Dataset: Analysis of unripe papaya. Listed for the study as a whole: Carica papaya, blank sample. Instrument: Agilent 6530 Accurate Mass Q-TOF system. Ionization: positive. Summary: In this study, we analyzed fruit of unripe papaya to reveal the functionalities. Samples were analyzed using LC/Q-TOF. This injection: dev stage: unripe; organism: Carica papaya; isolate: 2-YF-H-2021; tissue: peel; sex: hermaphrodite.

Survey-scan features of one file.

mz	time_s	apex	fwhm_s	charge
924.014	793	4.8e3	21	-
922.010	794	1.4e5	21	-
121.051	794	3.3e4	21	-
922.010	796	1.3e5	21	-
923.012	797	2.6e4	21	-
370.233	802	5.8e3	16	1
121.051	809	3.2e4	21	1
924.014	814	4.4e3	21	-
924.014	818	4.7e3	21	-
227.175	822	5.0e3	7	-
140.954	826	3.1e3	106	-
158.001	827	3.1e3	62	-
922.010	838	1.3e5	21	1
121.051	838	3.3e4	21	-
128.952	839	3.1e3	171	-
922.010	841	1.2e5	21	-
924.014	844	4.5e3	20	-
384.248	845	5.5e3	7	-
121.051	860	3.2e4	21	-
923.012	860	2.5e4	21	-
114.091	860	3.1e3	9	-
158.001	861	3.2e3	91	-
419.246	865	5.2e3	9	-
298.096	871	8.8e3	5	-
296.170	877	3.4e3	6	-
117.091	879	3.1e3	4	-
580.295	881	3.2e3	6	1
922.010	882	1.2e5	21	1
121.051	882	3.5e4	21	-
205.097	883	1.5e4	5	-
188.070	884	8.2e3	5	1
924.014	886	3.9e3	21	-
256.190	893	8.6e3	6	-
418.243	894	1.7e5	6	1
922.010	904	1.2e5	21	1
121.051	904	3.7e4	21	-
385.232	912	3.8e3	5	-
580.296	915	5.5e3	5	1
121.051	923	3.4e4	21	1
922.010	924	1.1e5	21	-
924.014	924	3.8e3	21	-
400.123	925	4.8e3	5	-
923.012	926	2.2e4	21	-
504.243	944	1.1e4	9	1
922.010	948	1.1e5	21	1
121.051	948	3.3e4	21	-
666.295	949	1.3e4	5	1
922.010	950	1.0e5	21	-
924.014	956	3.6e3	21	-
504.243	957	9.6e3	6	1
923.012	958	2.0e4	21	-
223.153	959	5.7e3	6	-
114.091	959	3.3e3	28	-
420.258	960	3.2e3	4	-
121.051	970	3.3e4	21	-
504.244	970	1.1e5	5	1
238.179	974	4.2e3	6	-
256.191	975	2.2e5	6	1
922.010	990	1.0e5	21	1
121.051	991	3.7e4	21	-
140.953	992	3.1e3	159	-
372.201	993	3.8e3	5	1
328.212	1006	1.5e4	8	2
238.071	1008	4.1e3	5	-
460.253	1009	3.5e3	5	1
924.014	1012	3.7e3	21	-
922.010	1014	9.7e4	21	1
121.051	1014	3.4e4	21	-
922.010	1016	8.9e4	21	-
923.012	1020	1.8e4	21	-
924.014	1027	3.8e3	21	-
757.218	1033	6.1e4	4	1
611.160	1033	1.7e4	4	-
465.102	1033	3.9e3	5	1
303.050	1033	1.3e4	4	1
612.163	1033	5.4e3	5	1
121.051	1036	3.2e4	21	-
531.342	1036	7.5e3	5	1
266.175	1037	1.4e4	5	1
266.677	1038	5.5e3	5	2
371.212	1039	4.7e3	5	2
924.014	1039	3.4e3	21	-
246.178	1041	1.1e4	8	2
491.347	1041	4.8e3	9	-
258.205	1045	3.7e3	4	-
313.139	1048	4.9e3	4	1
252.086	1051	3.3e3	5	-
923.012	1055	1.9e4	21	-
237.171	1056	5.3e3	9	2
163.039	1056	4.1e3	5	-
922.010	1057	8.8e4	21	-
121.051	1058	3.2e4	21	1
247.186	1058	2.9e4	8	2
924.015	1060	3.4e3	21	-
239.684	1064	6.7e3	8	2
238.805	1064	1.7e4	7	-
407.289	1064	4.2e3	7	-
475.353	1065	2.8e5	8	1
238.180	1065	9.3e5	7	2
220.169	1065	8.1e3	7	1
922.010	1079	8.6e4	21	1
121.051	1079	3.4e4	21	1
252.159	1080	7.1e3	5	-
374.144	1099	3.0e4	4	1
379.099	1099	4.2e3	4	-
395.072	1099	3.8e3	4	-
924.014	1099	3.3e3	21	-
922.010	1101	8.4e4	21	1
121.051	1101	3.5e4	21	1
237.172	1104	3.3e3	8	2
245.170	1106	2.4e4	6	2
270.206	1112	4.0e4	5	1
239.188	1117	6.4e4	5	2
477.368	1117	3.5e4	5	1
121.051	1121	3.8e4	21	1
922.010	1123	8.7e4	21	1
251.185	1124	4.7e3	11	1
149.044	1124	1.3e4	129	1
354.176	1127	4.1e3	5	-
147.044	1131	9.1e3	5	-
165.054	1132	4.1e3	6	-
457.120	1133	1.1e4	5	1
420.068	1133	9.0e3	6	-
401.145	1133	3.9e3	5	-
382.112	1134	5.1e3	5	1
399.139	1134	1.0e5	5	1
404.094	1134	2.2e4	5	1
427.171	1134	4.4e3	7	-
231.049	1134	3.3e3	5	-
254.193	1135	4.2e3	7	-
147.044	1141	6.7e3	5	-
165.054	1142	4.0e3	5	-
924.014	1143	3.1e3	20	-
922.010	1145	8.8e4	21	1
121.051	1145	3.9e4	21	-
923.012	1147	1.6e4	21	-
182.190	1149	3.2e3	10	-
177.054	1153	3.9e3	5	-
403.258	1155	4.1e3	5	-
922.010	1164	7.9e4	21	-
924.014	1164	3.0e3	20	-
121.051	1166	3.6e4	21	-
923.012	1168	1.6e4	21	-
922.010	1188	7.7e4	21	-
121.051	1188	3.7e4	21	-
89.060	1189	9.8e3	13	-
163.132	1190	8.1e4	12	-
185.114	1190	4.8e3	10	-
101.096	1191	4.5e3	11	-
180.159	1191	3.7e3	10	-
164.136	1191	7.1e3	11	1
107.070	1191	2.0e4	12	1
197.117	1195	3.9e3	5	-
121.051	1207	4.3e4	21	1
922.010	1208	7.9e4	21	-
923.012	1209	1.6e4	21	-
493.363	1226	1.1e4	7	1
922.010	1231	8.1e4	21	1
121.051	1231	4.5e4	21	-
81.938	1250	4.2e3	821	-
922.010	1251	7.7e4	21	-
121.051	1253	4.0e4	21	1
923.012	1253	1.5e4	21	-
122.053	1269	3.2e3	21	-
922.010	1275	7.4e4	21	1
121.051	1275	3.9e4	21	-
922.010	1296	8.2e4	21	1
121.051	1296	4.8e4	21	-
923.012	1303	1.3e4	21	-
922.010	1318	6.8e4	21	-
121.051	1318	4.3e4	21	-
188.200	1336	6.5e3	5	-
143.070	1338	3.4e3	10	-
922.010	1340	6.6e4	21	1
121.051	1340	4.2e4	21	1
246.242	1360	1.4e4	4	1
922.010	1360	6.4e4	21	-
923.012	1362	1.3e4	21	1
121.051	1362	4.4e4	21	1
244.191	1383	7.0e3	5	1
226.179	1383	4.3e3	5	-
922.010	1384	6.5e4	21	1
121.051	1384	4.3e4	21	-
492.331	1385	3.9e3	4	-
158.967	1396	3.9e3	94	-
122.053	1404	3.5e3	21	-
922.010	1406	6.4e4	21	1
121.051	1406	4.3e4	21	-
489.331	1416	4.0e3	5	1
122.054	1416	3.6e3	21	-
191.164	1418	4.9e3	7	-
922.010	1428	6.3e4	21	1
121.051	1428	4.7e4	21	-
491.347	1435	5.1e3	4	1
308.207	1446	4.1e3	5	-
122.053	1447	3.8e3	21	-
922.010	1450	6.1e4	21	1
121.051	1450	5.1e4	21	-
163.075	1451	3.0e4	13	-
105.034	1451	4.8e3	13	-
262.113	1452	3.1e3	13	-
164.079	1452	3.7e3	12	-
239.128	1465	8.6e4	7	-
163.075	1465	6.7e4	7	-
105.034	1465	8.7e3	6	-
284.186	1465	3.6e3	8	-
77.039	1465	3.1e3	6	-
261.109	1465	5.1e4	8	1
59.050	1465	1.1e4	7	-
117.091	1465	1.0e4	7	1
277.083	1466	4.8e3	7	1
240.131	1466	1.3e4	7	1
164.078	1466	8.3e3	6	-
922.010	1472	6.3e4	21	1
121.051	1472	5.3e4	21	1
87.044	1473	1.0e4	6	-
222.169	1473	5.6e3	6	-
205.143	1474	2.2e4	6	1
229.198	1490	4.9e3	14	-
228.195	1492	2.6e4	16	-
922.010	1494	6.2e4	21	1
121.051	1494	5.2e4	21	-
274.274	1498	7.1e4	4	1
158.967	1498	3.3e3	44	-
122.053	1500	3.5e3	21	-
192.138	1501	3.8e3	5	-
230.247	1504	5.1e3	5	-
922.010	1516	6.1e4	21	1
121.051	1516	4.9e4	21	-
122.054	1521	3.6e3	21	-
158.153	1527	1.9e4	6	1
237.112	1529	7.1e3	6	-
115.075	1530	5.0e3	6	-
158.968	1532	3.6e3	113	-
922.010	1538	5.8e4	21	1
121.051	1538	4.9e4	21	-
122.053	1544	4.3e3	21	-
239.128	1545	3.2e3	90	-
121.051	1560	4.8e4	21	-
922.010	1560	5.7e4	21	1
258.242	1561	4.3e3	5	1
387.180	1572	1.8e4	5	1
404.206	1573	1.6e4	5	1
432.237	1573	3.4e3	5	-
122.054	1575	4.1e3	21	-
178.122	1576	4.1e3	6	-
217.107	1578	3.3e3	90	-
922.010	1582	5.9e4	21	1
121.051	1582	5.4e4	21	-
230.247	1586	1.9e4	6	1
122.053	1588	4.0e3	21	-
922.010	1602	5.7e4	21	1
121.051	1604	5.8e4	21	-
922.010	1624	5.4e4	21	1
177.054	1624	5.1e3	6	-
149.024	1625	3.5e3	6	-
121.051	1626	5.3e4	21	-
302.305	1634	7.4e3	5	-
327.007	1638	5.8e3	8	1
121.139	1644	3.3e3	21	-
923.012	1646	1.2e4	22	1
121.051	1647	6.3e4	21	1
922.010	1647	5.8e4	21	-
122.053	1659	4.2e3	21	-
239.128	1666	3.3e3	44	-
923.012	1668	1.1e4	21	-
121.051	1669	5.9e4	21	-
922.010	1669	5.3e4	21	-
415.211	1670	2.4e4	5	1
460.269	1670	5.0e3	5	1
432.237	1670	1.9e4	5	1
923.012	1677	1.1e4	21	-
129.127	1683	1.1e4	6	1
111.117	1684	6.5e3	6	-
199.168	1685	3.2e3	5	-
122.053	1687	4.8e3	21	-
922.010	1689	5.7e4	21	-
121.051	1691	6.6e4	21	-
923.012	1711	1.1e4	21	1
121.051	1713	6.9e4	21	1
922.010	1713	5.7e4	21	-
69.070	1721	5.2e3	5	-
199.169	1722	2.8e4	6	1
111.117	1722	2.3e4	6	1
217.179	1722	3.7e3	5	-
163.038	1731	3.2e3	6	-
121.051	1734	6.3e4	21	1
922.010	1734	5.2e4	21	1
532.347	1735	4.3e3	5	1
231.159	1741	3.4e3	6	-
195.101	1742	7.1e3	6	1
122.053	1755	4.8e3	21	-
922.010	1756	5.3e4	21	1
121.051	1756	6.5e4	21	-
304.299	1760	1.3e4	6	1
221.118	1767	3.1e3	6	-
200.200	1770	3.2e3	6	-
330.336	1775	8.9e3	6	1
121.051	1776	7.3e4	21	1
922.010	1776	5.4e4	21	1
149.059	1792	3.3e3	5	-
267.159	1792	8.5e3	6	-
122.053	1798	5.4e3	21	-
923.012	1798	1.2e4	21	-
114.091	1798	3.6e3	145	-
121.051	1799	7.0e4	21	-
922.010	1799	5.5e4	21	-
239.128	1804	3.1e3	30	-
704.514	1806	7.2e3	7	1
660.488	1811	1.4e4	7	1
616.462	1818	2.1e4	7	-
617.466	1819	6.9e3	7	1
121.051	1821	7.5e4	21	-
922.010	1821	5.1e4	21	1
573.440	1824	8.3e3	7	1
572.436	1825	2.6e4	7	-
528.410	1832	3.4e4	7	1
484.384	1838	3.5e4	7	1
121.051	1841	7.9e4	21	1
922.010	1841	5.6e4	21	-
923.012	1842	1.1e4	21	-
440.357	1845	3.7e4	6	-
441.361	1846	8.2e3	7	1
423.330	1846	3.7e3	7	1
396.332	1851	3.5e4	7	1
379.305	1851	5.6e3	7	1
327.078	1853	8.6e3	6	1
352.305	1857	2.4e4	6	-
335.279	1858	1.1e4	7	1
308.279	1858	1.3e4	7	-
353.308	1858	4.8e3	7	1
291.252	1860	1.0e4	7	1
122.054	1861	5.9e3	20	-
264.253	1864	4.5e3	7	1
454.373	1864	3.1e3	25	-
121.051	1864	7.8e4	21	-
922.010	1864	5.2e4	21	1
247.226	1865	1.0e4	7	1
410.346	1872	3.7e3	22	-
332.331	1882	5.6e3	6	1
122.054	1884	6.4e3	21	-
284.330	1885	1.1e4	10	1
121.051	1886	8.8e4	21	-
922.010	1886	5.8e4	21	1
121.139	1895	4.7e3	18	-
261.241	1898	4.0e3	27	1
923.012	1906	1.2e4	21	1
358.367	1907	2.1e4	5	-
359.370	1907	5.6e3	5	1
121.051	1908	1.0e5	21	-
922.010	1908	5.8e4	21	-
239.129	1920	3.3e3	39	-
121.139	1927	4.5e3	19	-
163.075	1928	6.4e3	22	-
343.154	1929	3.2e3	7	1
121.051	1929	1.0e5	21	-
922.010	1929	5.5e4	21	1
326.377	1934	8.7e3	5	-
468.388	1939	3.4e3	27	1
121.139	1948	4.6e3	18	-
923.012	1949	1.1e4	21	-
922.010	1950	5.7e4	21	-
121.051	1951	1.0e5	21	1
261.109	1952	3.8e3	338	-
340.393	1955	8.3e3	6	1
226.097	1955	6.7e3	7	-
121.139	1955	4.4e3	4	-
424.361	1955	3.3e3	29	-
121.139	1960	4.5e3	1	-
279.159	1961	4.3e4	6	1
149.023	1961	2.7e4	6	-
205.086	1961	1.5e4	5	1
301.141	1961	4.7e3	5	-
121.139	1966	4.7e3	4	-
321.166	1966	6.3e3	6	1
239.128	1972	3.7e3	59	-
121.051	1972	1.0e5	21	-
922.010	1972	5.7e4	21	1
922.010	1992	6.0e4	21	-
239.128	1993	3.2e3	7	-
121.051	1994	1.3e5	21	-
923.012	1994	1.3e4	21	-
313.364	1997	3.2e3	3	-
312.362	1999	1.4e4	12	-
313.365	2000	3.6e3	11	-
600.468	2006	3.4e3	8	-
556.441	2014	4.6e3	8	-
369.125	2015	3.8e3	5	1
121.051	2015	1.2e5	21	1
922.010	2015	5.6e4	20	1
512.414	2021	6.4e3	7	-
468.389	2029	8.5e3	7	1
239.129	2031	3.3e3	47	-
424.362	2035	1.1e4	7	1
922.010	2036	5.4e4	21	1
448.296	2036	3.4e3	6	-
425.214	2037	1.5e4	6	1
121.051	2037	1.1e5	21	1
329.159	2037	8.3e3	6	1
403.232	2037	4.1e4	6	1
